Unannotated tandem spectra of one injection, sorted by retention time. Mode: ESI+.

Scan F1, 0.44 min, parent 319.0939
mz_array: [94.930, 136.941, 138.939, 218.944, 220.942, 236.916, 274.909, 319.094]
intensity_array: [4, 54, 100, 28, 51, 28, 6, 63]

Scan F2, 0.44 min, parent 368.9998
mz_array: [112.899, 114.894, 120.964, 186.989, 204.966, 218.940, 270.828, 270.947, 270.968, 286.965, 287.012, 309.011, 325.007, 368.999]
intensity_array: [9, 5, 5, 7, 5, 4, 7, 20, 3, 8, 3, 20, 5, 100]

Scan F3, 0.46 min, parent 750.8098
mz_array: [112.895, 136.938, 176.879, 292.880, 316.914, 316.924, 472.855, 554.848, 570.828, 750.811]
intensity_array: [5, 34, 5, 29, 8, 32, 42, 16, 10, 100]

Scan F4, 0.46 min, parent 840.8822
mz_array: [300.946, 316.923, 464.958, 480.922, 480.939, 496.899, 562.925, 578.912, 644.915, 660.876, 660.898, 742.887, 742.918, 840.877]
intensity_array: [86, 59, 59, 21, 33, 28, 80, 76, 25, 26, 19, 61, 54, 100]

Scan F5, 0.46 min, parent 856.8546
mz_array: [234.913, 300.950, 316.921, 398.924, 496.889, 496.903, 512.869, 578.902, 594.879, 660.895, 676.876, 796.771, 796.823, 856.858]
intensity_array: [7, 19, 20, 13, 7, 12, 7, 44, 14, 10, 43, 15, 8, 100]

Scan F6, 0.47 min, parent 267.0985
mz_array: [105.069, 140.976, 166.956, 207.138, 221.161, 267.101]
intensity_array: [2, 5, 4, 4, 2, 100]

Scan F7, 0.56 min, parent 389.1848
mz_array: [105.070, 106.073, 107.078, 116.968, 121.065, 134.983, 195.037, 201.044, 269.122, 298.186, 307.145, 329.174, 371.052, 389.189]
intensity_array: [32, 21, 12, 19, 7, 3, 59, 14, 5, 6, 3, 7, 26, 100]

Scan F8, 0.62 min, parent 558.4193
mz_array: [59.053, 117.093, 144.101, 144.176, 175.133, 233.171, 291.221, 349.258, 407.313, 498.213, 505.304, 541.336, 541.391, 558.423]
intensity_array: [5, 6, 2, 4, 11, 9, 4, 2, 1, 5, 2, 2, 41, 100]

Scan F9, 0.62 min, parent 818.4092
mz_array: [119.085, 281.139, 387.181, 404.207, 415.212, 432.238, 818.408]
intensity_array: [10, 5, 20, 10, 100, 51, 16]

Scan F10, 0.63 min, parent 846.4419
mz_array: [119.086, 135.081, 281.139, 415.210, 432.237, 846.440]
intensity_array: [13, 4, 10, 100, 40, 14]

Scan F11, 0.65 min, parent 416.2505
mz_array: [119.086, 120.089, 135.080, 136.084]
intensity_array: [100, 56, 5, 3]

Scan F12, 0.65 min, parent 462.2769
mz_array: [119.086, 120.090, 121.089, 135.079, 136.084, 194.118, 224.110, 253.195, 271.206, 416.205, 417.217, 445.209, 445.295, 462.274]
intensity_array: [24, 17, 3, 6, 5, 6, 3, 5, 5, 7, 54, 4, 15, 100]

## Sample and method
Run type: pooled QC
Method: positive mode
Data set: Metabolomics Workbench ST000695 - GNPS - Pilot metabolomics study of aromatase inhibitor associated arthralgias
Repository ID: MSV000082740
